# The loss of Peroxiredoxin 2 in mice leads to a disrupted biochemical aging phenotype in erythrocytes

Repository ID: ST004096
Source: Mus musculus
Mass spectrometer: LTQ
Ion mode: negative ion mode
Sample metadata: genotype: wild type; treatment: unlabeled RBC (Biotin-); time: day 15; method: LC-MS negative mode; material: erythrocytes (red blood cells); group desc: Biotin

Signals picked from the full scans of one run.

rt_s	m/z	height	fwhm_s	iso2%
371	296.4	8.1e3	4	-
371	443.8	7.4e3	5	-
371	427.5	5.8e3	4	-
371	370.9	4.4e3	7	-
371	508.8	3.7e3	7	-
371	535.5	3.0e3	2	-
371	434.4	2.9e3	5	-
371	740.6	2.2e3	3	-
371	750.5	1.4e4	9	-
371	691.7	1.4e4	11	-
371	859.5	9.1e3	5	-
371	679.6	7.5e3	9	-
371	474.5	7.5e3	12	-
371	716.8	5.2e3	4	-
371	439.1	5.1e3	3	-
371	840.6	4.7e3	3	-
371	695.6	4.6e3	3	-
371	370.3	3.8e3	7	-
371	825.5	3.8e3	5	-
371	890.1	3.1e3	3	-
371	553.5	2.9e3	9	-
371	361.3	2.6e3	3	-
371	706.7	2.5e3	4	-
371	536.6	1.8e3	3	-
372	861.7	1.4e4	4	-
372	792.3	1.1e4	5	-
372	846.2	8.2e3	5	-
372	392.6	7.5e3	8	-
372	357.0	7.5e3	11	-
372	795.6	5.9e3	4	-
372	651.7	4.6e3	5	-
372	495.1	4.6e3	3	-
372	696.7	4.0e3	4	-
372	479.4	4.0e3	2	-
372	393.5	3.9e3	5	-
372	615.7	2.8e3	5	-
372	744.5	2.7e3	3	-
372	378.4	2.7e3	3	-
372	630.7	8.9e3	4	-
372	837.2	8.8e3	5	-
372	220.3	8.0e3	4	-
372	879.9	7.5e3	4	-
372	724.5	6.2e3	8	-
372	423.4	5.9e3	6	-
372	312.5	5.9e3	11	-
372	314.6	5.6e3	11	-
372	217.1	5.3e3	5	-
372	431.5	5.0e3	11	-
372	390.8	3.9e3	6	-
372	701.6	3.6e3	2	-
372	688.3	3.5e3	2	-
372	826.4	3.4e3	3	-
372	835.5	1.3e4	5	-
372	690.8	9.5e3	13	-
372	631.1	7.2e3	3	-
372	377.2	6.0e3	3	-
372	673.9	5.9e3	2	-
372	300.4	5.5e3	11	-
372	388.3	4.8e3	3	-
372	917.7	4.4e3	2	-
372	610.4	3.9e3	4	-
372	595.1	3.6e3	6	-
372	733.6	3.6e3	5	-
372	710.9	3.2e3	5	-
372	335.3	1.8e3	3	-
373	352.7	1.4e4	2	-
373	645.6	7.6e3	7	-
373	880.2	7.1e3	12	-
373	476.5	6.6e3	6	-
373	841.8	5.7e3	7	-
373	788.1	5.4e3	2	-
373	218.2	4.1e3	5	-
373	777.4	4.1e3	3	-
373	742.5	4.1e3	3	-
373	781.5	4.1e3	3	-
373	275.2	3.7e3	6	-
373	889.4	3.6e3	3	-
373	665.8	3.0e3	3	-
373	424.6	2.9e3	8	-
373	739.9	2.4e3	4	-
373	372.5	1.1e4	3	-
373	310.7	7.5e3	1	-
373	477.6	5.0e3	3	-
373	878.5	4.7e3	6	-
373	236.4	4.5e3	3	-
373	442.0	4.4e3	3	-
373	456.5	3.2e3	5	-
373	439.9	3.2e3	3	-
373	689.0	2.9e3	6	-
374	792.5	1.2e4	15	-
374	901.6	9.8e3	8	-
374	796.3	6.0e3	8	-
374	154.2	5.7e3	31	-
374	915.6	5.4e3	2	-
374	441.0	4.8e3	3	-
374	840.0	4.2e3	4	-
374	481.4	3.8e3	6	-
374	778.3	3.7e3	6	-
374	779.5	3.5e3	4	-
374	307.3	3.3e3	7	-
374	746.7	2.9e3	5	-
374	401.0	9.3e3	2	-
374	808.1	8.2e3	3	-
374	882.1	6.2e3	5	-
374	676.8	5.9e3	3	-
374	867.5	5.2e3	3	-
374	894.1	4.4e3	5	-
374	323.1	3.7e3	8	-
374	453.5	3.2e3	6	-
374	427.1	2.8e3	6	-
374	770.9	2.2e3	3	-
374	620.1	8.6e3	2	-
374	464.5	8.6e3	5	-
374	474.6	6.1e3	3	-
374	366.3	5.7e3	3	-
374	638.7	5.6e3	2	-
374	324.4	5.3e3	5	-
374	666.4	4.2e3	4	-
374	772.4	3.9e3	7	-
374	310.3	3.6e3	2	-
374	829.8	2.7e3	5	-
374	624.8	2.7e3	3	-
375	212.2	1.2e4	11	-
375	857.7	1.1e4	3	-
375	883.3	1.0e4	3	-
375	866.1	8.4e3	4	-
375	373.9	6.6e3	2	-
375	328.4	6.6e3	4	-
375	374.9	5.4e3	3	-
375	735.4	4.9e3	4	-
375	504.9	4.1e3	3	-
375	238.2	3.5e3	9	-
375	930.8	2.7e3	5	-
375	292.3	2.6e3	5	-
375	468.4	1.9e3	3	-
375	588.6	1.0e4	3	29
375	301.2	9.5e3	12	-
375	397.7	7.5e3	4	-
375	160.2	7.0e3	14	-
375	694.3	6.8e3	3	-
375	679.8	5.9e3	3	-
375	363.0	5.5e3	2	-
375	375.4	5.5e3	3	-
375	807.1	5.1e3	7	-
375	631.8	4.9e3	8	-
375	877.8	4.2e3	3	-
375	495.1	4.1e3	3	-
375	881.1	4.0e3	3	-
375	463.6	4.0e3	4	-
375	302.5	3.7e3	5	-
375	386.2	3.5e3	2	-
375	290.4	3.3e3	5	-
375	752.5	2.6e3	5	-
376	677.5	7.5e3	2	-
376	397.0	7.3e3	3	-
376	868.3	7.2e3	4	-
376	902.6	6.7e3	3	-
376	354.6	5.8e3	4	-
376	407.4	5.3e3	4	-
376	554.6	4.7e3	5	-
376	413.4	4.7e3	5	-
376	736.4	4.5e3	7	-
376	395.6	4.4e3	3	-
376	428.9	4.4e3	2	-
376	591.7	4.0e3	4	-
376	570.6	3.6e3	3	-
376	432.5	3.6e3	7	-
376	358.2	3.2e3	8	-
376	294.5	2.8e3	7	-
376	850.5	2.8e3	3	-
376	478.8	2.5e3	10	-
376	495.4	2.3e3	4	-
376	908.4	1.9e3	4	-
376	496.4	1.6e3	2	-
376	858.5	9.0e3	1	-
376	507.5	8.3e3	7	-
376	222.2	7.9e3	2	-
376	846.5	6.4e3	8	-
376	636.6	5.3e3	2	-
376	810.5	4.7e3	5	-
376	480.0	4.6e3	4	-
376	459.2	4.4e3	3	-
376	632.7	3.3e3	6	-
376	758.9	3.3e3	3	-
376	867.2	2.9e3	3	-
376	863.3	1.7e3	3	-
376	425.3	9.5e3	2	-
376	794.4	8.7e3	6	-
376	372.1	7.1e3	2	-
376	505.6	6.8e3	6	-
376	140.2	5.9e3	2	-
376	441.4	5.7e3	3	-
376	336.4	3.1e3	3	-
376	392.1	2.2e3	8	-
376	828.0	2.2e3	3	-
376	533.8	2.1e3	3	-
376	734.7	1.9e3	3	-
376	466.9	1.8e3	3	-
377	902.9	4.5e3	2	-
377	738.6	4.4e3	5	-
